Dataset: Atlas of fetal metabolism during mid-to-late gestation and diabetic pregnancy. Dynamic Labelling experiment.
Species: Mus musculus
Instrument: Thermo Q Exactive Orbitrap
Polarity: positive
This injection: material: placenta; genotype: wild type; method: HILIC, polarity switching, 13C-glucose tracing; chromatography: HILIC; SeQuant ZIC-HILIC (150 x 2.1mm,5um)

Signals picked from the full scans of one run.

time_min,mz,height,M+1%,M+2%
12.26,169.1337,5.9e3,-,-
12.26,133.1011,5.8e3,-,-
12.26,144.1382,5.7e3,-,-
12.26,137.0457,4.6e3,-,-
12.32,95.0607,7.9e4,-,-
12.32,179.0898,6.7e4,-,-
12.32,175.1086,5.9e4,-,-
12.32,114.1027,3.0e4,-,-
12.32,213.0744,2.9e4,-,-
12.32,235.0565,2.5e4,-,-
12.32,253.0960,2.4e4,-,-
12.32,241.0641,2.3e4,-,-
12.32,131.1291,1.1e4,-,-
12.32,87.0788,7.8e3,-,-
12.32,218.1861,7.0e3,-,-
12.32,197.1535,5.9e3,-,-
12.32,113.1184,5.9e3,-,-
12.32,199.1437,5.7e3,-,-
12.32,141.0657,5.7e3,-,-
12.32,136.0756,5.5e3,-,-
12.32,184.1327,4.8e3,-,-
12.32,227.1026,4.6e3,-,-
12.32,89.0714,4.4e3,-,-
12.32,103.9558,4.0e3,-,-
12.37,157.1083,7.3e4,-,-
12.37,70.0650,3.7e4,-,-
12.37,219.1084,3.2e4,-,-
12.37,180.0737,1.7e4,-,-
12.37,259.0750,1.7e4,-,-
12.37,308.2170,1.2e4,-,-
12.37,153.0908,1.2e4,-,-
12.37,325.0462,1.1e4,-,-
12.37,391.0516,9.7e3,-,-
12.37,180.1015,9.2e3,-,-
12.37,187.1074,7.3e3,-,-
12.37,183.1013,6.2e3,-,-
12.37,302.9163,5.9e3,-,-
12.37,124.0757,5.6e3,-,-
12.37,228.2317,5.3e3,-,-
12.37,188.1284,5.2e3,-,-
12.42,88.0761,8.9e4,-,-
12.42,175.1251,8.3e4,-,-
12.42,144.6050,2.0e4,-,-
12.42,175.0908,1.5e4,-,-
12.42,112.1084,1.3e4,-,-
12.42,74.0234,8.0e3,-,-
12.42,179.9901,6.7e3,-,-
12.42,246.9212,6.0e3,-,-
12.42,157.0859,6.0e3,-,-
12.42,155.9901,5.6e3,-,-
12.42,401.2465,5.3e3,-,-
12.42,168.1384,5.0e3,-,-
12.42,140.1068,4.5e3,-,-
12.42,120.9662,4.2e3,-,-
12.42,140.0817,4.1e3,-,-
12.42,101.0713,3.8e3,-,-
12.48,163.1158,8.4e3,-,-
12.48,150.1123,6.3e3,-,-
12.48,151.0501,4.7e3,-,-
12.48,152.1070,3.7e3,-,-
12.48,314.1784,3.4e3,-,-
12.53,212.0809,1.5e4,-,-
12.53,391.9596,1.0e4,-,-
12.53,135.1167,6.9e3,-,-
12.53,137.0708,6.1e3,-,-
12.53,137.0248,4.9e3,-,-
12.53,118.0686,4.6e3,-,-
12.53,231.1337,3.8e3,-,-
12.53,92.0710,3.2e3,-,-
12.53,152.0705,3.2e3,-,-
12.58,304.0655,9.8e4,-,-
12.58,366.0397,9.4e4,11,-
12.58,360.0318,4.6e4,-,-
12.58,286.0549,3.9e4,-,-
12.58,388.0215,3.9e4,-,-
12.58,276.0707,3.3e4,-,-
12.58,555.1453,3.2e4,-,-
12.58,258.0602,2.4e4,-,-
12.58,410.0037,1.5e4,-,-
12.58,194.0445,1.4e4,-,-
12.58,464.0034,7.3e3,-,-
12.58,166.1073,5.7e3,-,-
12.58,225.1230,5.1e3,-,-
12.58,185.1172,4.9e3,-,-
12.58,315.0790,4.8e3,-,-
12.58,215.1022,4.4e3,-,-
12.64,189.1246,3.3e4,-,-
12.64,189.1217,1.3e4,-,-
12.64,112.1163,1.1e4,-,-
12.64,228.1228,5.1e3,-,-
12.64,195.1374,4.3e3,-,-
12.64,168.1017,4.1e3,-,-
12.64,156.1382,4.0e3,-,-
12.64,197.1169,3.0e3,-,-
12.69,190.1314,8.6e4,6,-
12.69,211.1164,4.4e4,-,-
12.69,172.1080,3.8e4,-,-
12.69,400.2217,2.8e4,17,-
12.69,126.1026,1.2e4,-,-
12.69,400.8861,8.6e3,57,-
12.69,233.1240,5.8e3,-,-
12.69,203.1066,3.9e3,-,-
12.69,399.1432,3.9e3,-,-
12.69,99.0444,3.5e3,-,-
12.75,189.1259,4.1e4,-,-
12.75,189.1414,2.8e4,-,-
12.75,233.0978,1.3e4,-,-
12.75,215.0765,7.9e3,-,-
12.75,213.1230,7.2e3,-,-
12.75,164.9203,5.8e3,-,-
12.75,324.8981,5.5e3,-,-
12.75,202.8855,5.5e3,-,-
12.75,115.9642,4.9e3,-,-
12.75,326.8805,4.6e3,-,-
12.75,383.8754,4.3e3,-,-
12.75,184.8886,3.4e3,-,-
12.80,164.9299,4.2e4,-,-
12.80,124.9375,6.2e3,-,-
12.80,124.1121,5.0e3,-,-
12.80,364.8649,4.7e3,-,-
12.80,153.1020,4.1e3,-,-
12.80,119.1180,3.8e3,-,-
12.80,346.8802,3.6e3,-,-
12.80,172.1693,3.5e3,-,-
12.80,87.0558,3.3e3,-,-
12.86,130.0862,9.7e4,-,-
12.86,242.9068,9.9e3,-,-
12.86,366.8728,4.6e3,-,-
12.86,424.8575,3.5e3,-,-
12.86,240.1700,3.3e3,-,-
12.91,112.1083,1.1e4,-,-
12.91,300.9279,9.2e3,-,-
12.91,176.9612,7.1e3,-,-
12.91,303.9025,6.0e3,-,-
12.91,395.9185,4.9e3,-,-
12.91,83.0860,3.6e3,-,-
12.97,212.0811,1.2e4,-,-
12.97,218.9360,7.9e3,-,-
12.97,212.1114,6.9e3,-,-
13.03,252.1626,4.4e4,19,-
13.03,229.1989,4.0e3,-,-
13.03,186.1851,3.1e3,-,-
13.03,118.0820,2.9e3,-,-
13.08,227.1022,4.1e3,-,-
13.08,136.0868,3.8e3,-,-
13.08,120.0477,3.7e3,-,-
13.08,214.1795,3.5e3,-,-
13.08,474.8918,3.2e3,-,-
13.14,175.1478,3.3e3,-,-
13.14,292.0345,2.9e3,-,-
13.14,138.0660,2.8e3,-,-
13.20,140.9589,8.9e3,-,-
13.26,317.9417,4.7e3,-,-
13.32,261.1205,1.4e4,-,-
13.32,166.1136,6.3e3,-,-
13.32,212.1143,4.5e3,-,-
13.32,274.9311,4.2e3,-,-
13.32,112.1175,4.1e3,-,-
13.32,112.1199,2.9e3,-,-
13.32,170.1287,2.8e3,-,-
13.32,275.9430,2.6e3,-,-
13.38,309.1648,6.4e3,-,-
13.38,305.8984,3.8e3,-,-
13.43,304.8987,2.0e4,-,-
13.43,396.9152,1.9e4,18,-
13.43,322.9096,1.0e4,-,-
13.43,313.9825,7.9e3,-,-
13.43,236.0809,4.7e3,-,-
13.43,224.1275,3.1e3,-,-
13.43,81.0452,2.6e3,-,-
13.49,382.8757,1.8e4,-,-
13.49,152.1069,3.4e3,-,-
13.49,295.9720,3.4e3,-,-
13.55,193.0945,9.5e4,9,-
13.55,318.9380,1.8e4,-,-
13.55,112.0759,6.8e3,-,-
13.55,256.2628,4.1e3,-,-
13.55,102.1281,3.4e3,-,-
13.55,182.1175,2.7e3,-,-
13.60,95.0607,8.0e4,-,-
13.60,338.8689,4.7e3,-,-
13.60,545.9967,4.3e3,-,-
13.60,238.1795,4.0e3,-,-
13.60,277.1790,3.5e3,-,-
13.60,168.1017,3.0e3,-,-
13.60,111.0920,2.9e3,-,-
13.60,187.0964,2.9e3,-,-
13.60,412.8881,2.7e3,-,-
13.67,135.0803,5.3e3,-,-
13.67,320.8726,3.9e3,-,-
13.67,124.0870,3.2e3,-,-
13.72,311.9442,1.9e4,-,-
13.72,293.9335,7.8e3,-,-
13.72,280.9829,4.8e3,-,-
13.72,251.9777,3.9e3,-,-
13.72,139.0864,2.9e3,-,-
13.72,390.9632,2.4e3,-,-
13.78,252.0483,1.2e4,-,-
13.78,454.8683,5.0e3,-,-
13.78,277.0943,3.2e3,-,-
13.78,108.0447,2.9e3,-,-
13.78,138.0660,2.9e3,-,-
13.78,101.0793,2.7e3,-,-
13.78,186.1852,2.4e3,-,-
13.84,278.9024,1.3e4,-,-
13.84,338.9071,6.0e3,-,-
13.84,234.0891,4.5e3,-,-
13.84,250.9936,4.1e3,-,-
13.84,144.1381,4.1e3,-,-
13.84,438.8832,3.8e3,-,-
13.84,515.9858,3.4e3,-,-
13.84,88.0220,2.8e3,-,-
13.90,114.0664,3.5e4,-,-
13.90,104.0821,4.9e3,-,-
13.90,160.9666,3.0e3,-,-
13.90,334.9600,2.9e3,-,-
13.96,209.0685,2.5e4,-,-
13.96,98.9845,3.0e3,-,-
13.96,346.9810,3.0e3,-,-
13.96,468.8532,2.8e3,-,-
13.96,424.8582,2.8e3,-,-
14.01,257.9672,1.2e4,-,-
14.01,312.9436,3.9e3,-,-
14.01,353.9198,3.6e3,-,-
14.07,351.9365,1.7e4,-,-
14.07,244.9322,1.6e4,-,-
14.07,274.9935,8.5e3,-,-
14.07,277.9568,4.0e3,-,-
14.13,378.8995,1.1e4,-,-
14.13,445.1637,1.0e4,-,-
14.13,195.1378,3.8e3,-,-
14.13,365.1043,3.2e3,-,-
14.13,496.8684,3.1e3,-,-
14.13,240.1223,2.8e3,-,-
14.13,234.9510,2.7e3,-,-
14.19,251.0540,1.1e4,-,-
14.19,404.8576,6.6e3,-,-
14.19,390.8762,6.5e3,-,-
14.19,203.0524,5.2e3,-,-
14.19,163.0388,3.7e3,-,-
14.19,99.0807,3.0e3,-,-
14.19,227.1388,2.5e3,-,-
14.25,274.9435,2.6e4,-,-
14.25,233.9671,2.3e4,-,-
14.25,198.0007,1.8e4,-,-
14.25,452.8795,1.5e4,-,-
14.25,174.0008,1.2e4,-,-
14.25,256.9832,1.0e4,-,-
14.25,212.1274,5.5e3,-,-
14.25,556.8526,3.7e3,-,-
14.25,158.0963,3.6e3,-,-
14.25,224.1275,3.5e3,-,-
14.25,134.0811,3.0e3,-,-
14.25,206.0667,2.7e3,-,-
14.30,144.9273,6.8e4,-,-
14.30,352.9204,2.2e4,-,-
14.30,375.9363,1.3e4,-,-
14.30,273.9594,8.6e3,-,-
14.30,116.0819,7.6e3,-,-
14.30,334.9102,6.4e3,-,-
14.30,335.1567,6.2e3,-,-
14.30,168.1382,3.6e3,-,-
14.30,149.1323,3.4e3,-,-
14.30,175.1479,3.1e3,-,-
14.30,542.8141,3.1e3,-,-
14.30,199.0960,2.7e3,-,-
14.36,213.0940,1.9e4,-,-
14.36,197.0168,1.2e4,-,-
14.36,243.9360,4.2e3,-,-
14.36,105.0702,3.4e3,-,-
14.36,144.0428,2.6e3,-,-
14.42,202.0682,1.4e4,-,-
14.42,297.9595,1.1e4,-,-
14.42,256.9330,6.3e3,-,-
14.42,212.0617,3.9e3,-,-
14.42,312.8992,3.1e3,-,-
14.48,374.9024,3.8e4,17,9
14.48,438.8403,1.2e4,24,-
14.48,115.1231,1.1e4,-,-
14.48,219.9826,6.1e3,-,-
14.48,322.8662,3.3e3,-,-
14.48,87.0445,3.0e3,-,-
14.48,275.9430,3.0e3,-,-
14.48,240.1702,3.0e3,-,-
14.48,99.0444,3.0e3,-,-
14.48,321.9130,2.7e3,-,-
14.53,196.9668,7.3e3,-,-
14.53,300.8842,7.3e3,-,-
14.53,160.9012,7.3e3,-,-
14.53,89.0714,3.8e3,-,-
14.53,210.1852,3.3e3,-,-
14.53,169.1334,3.2e3,-,-
14.53,202.8855,3.1e3,-,-
14.53,209.0596,2.7e3,-,-
14.59,143.0395,4.6e4,-,-
14.59,89.1078,4.4e4,-,-
14.59,378.8739,8.5e3,-,-
14.59,344.8913,7.7e3,-,-
14.59,460.8221,4.9e3,-,-
14.59,264.8887,4.8e3,-,-
14.59,180.1468,3.4e3,-,-
14.59,278.9146,3.2e3,-,-
14.64,296.9254,2.7e4,-,-
14.64,98.0968,1.5e4,-,-
14.64,266.9140,1.5e4,-,-
14.64,72.0814,1.2e4,-,-
14.64,141.1385,1.1e4,-,-
14.64,110.0967,1.1e4,-,-
14.64,422.8653,8.8e3,-,-
14.64,362.8969,8.2e3,-,-
14.64,360.8633,6.9e3,-,-
14.64,366.8715,6.7e3,-,-
14.64,240.9179,6.3e3,-,-
14.64,444.8469,5.4e3,-,-
14.64,242.8780,3.9e3,-,-
14.64,466.8283,3.8e3,-,-
14.64,78.9562,3.8e3,-,-
14.64,183.1379,3.4e3,-,-
14.64,159.1621,3.2e3,-,-
14.64,126.1025,2.8e3,-,-
14.70,186.9117,3.2e4,-,-
14.70,218.9485,1.7e4,-,-
14.70,202.9334,1.1e4,-,-
14.70,362.0224,1.0e4,-,-
14.70,300.8968,8.1e3,-,-
14.70,400.8557,6.7e3,-,-
14.70,422.8384,4.8e3,-,-
14.70,306.9068,4.2e3,-,-
14.70,265.9178,4.0e3,-,-
14.70,129.1386,4.0e3,-,-
14.70,186.1488,3.5e3,-,-
14.76,128.9576,6.3e3,-,-
14.76,507.9786,5.0e3,-,-
14.76,578.8005,4.8e3,-,-
14.76,204.9224,4.5e3,-,-
14.76,288.8961,4.4e3,-,-
14.76,572.7918,4.0e3,-,-
14.76,472.8345,3.8e3,-,-
14.81,226.9040,2.9e4,-,-
14.81,332.8680,1.9e4,-,-
14.81,184.9196,1.1e4,-,-
14.81,376.8579,4.0e3,-,-
14.87,266.8964,1.6e4,-,-
14.87,398.8395,1.3e4,-,-
14.87,292.8752,1.3e4,-,-
14.87,423.9603,6.9e3,-,-
14.87,322.8786,6.0e3,-,-
14.87,529.9240,4.7e3,-,-
14.87,463.9527,4.5e3,-,-
14.87,494.8147,4.0e3,-,-
14.92,504.8033,5.7e3,-,-
14.92,294.8728,5.4e3,-,-
14.92,610.7677,4.6e3,-,-
14.92,284.9199,4.5e3,-,-
14.98,357.9888,1.1e4,-,-
14.98,568.7830,1.1e4,-,-
14.98,402.0148,5.9e3,-,-
14.98,467.9865,5.4e3,-,-
14.98,573.9503,4.3e3,-,-
14.98,334.8735,4.1e3,-,-
14.98,488.8096,3.6e3,-,-
15.03,88.0761,9.4e4,-,-
15.03,250.8913,3.5e4,-,-
15.03,502.8117,9.0e3,-,-
15.03,240.9301,7.9e3,-,-
15.03,393.4428,5.8e3,-,-
15.03,482.8217,5.7e3,-,-
15.03,388.8514,5.6e3,-,-
15.03,588.7851,5.1e3,-,-
15.03,460.8397,4.9e3,-,-
15.03,412.8693,4.9e3,-,-
15.03,316.9043,4.3e3,-,-
15.03,500.8229,4.1e3,-,-
15.03,546.8014,4.0e3,-,-
15.03,630.7832,3.6e3,-,-
15.03,652.7640,3.5e3,-,-
15.03,716.7309,3.3e3,-,-
15.03,334.8647,3.0e3,-,-
15.03,231.1337,3.0e3,-,-
15.09,290.8836,3.5e4,-,-
15.09,396.8477,1.8e4,-,-
15.09,404.4340,5.8e3,-,-
15.09,440.8373,4.1e3,-,-
15.14,462.8191,1.4e4,-,-
15.14,256.2629,3.4e3,-,-
15.20,356.8552,2.3e4,-,-
15.20,146.1650,1.1e4,-,-
15.20,421.1723,7.2e3,-,-
15.20,446.4253,4.7e3,-,-
15.20,262.9121,4.6e3,-,-
15.20,478.8379,4.5e3,-,-
15.20,370.2327,4.3e3,-,-
15.20,488.4158,4.1e3,-,-
15.20,418.8555,3.6e3,-,-
15.20,102.1281,3.2e3,-,-
15.25,286.9277,1.4e4,-,-
15.25,608.7749,7.1e3,-,-
15.25,454.8325,6.2e3,-,-
15.25,674.7468,5.8e3,-,-
15.25,352.8990,5.6e3,-,-
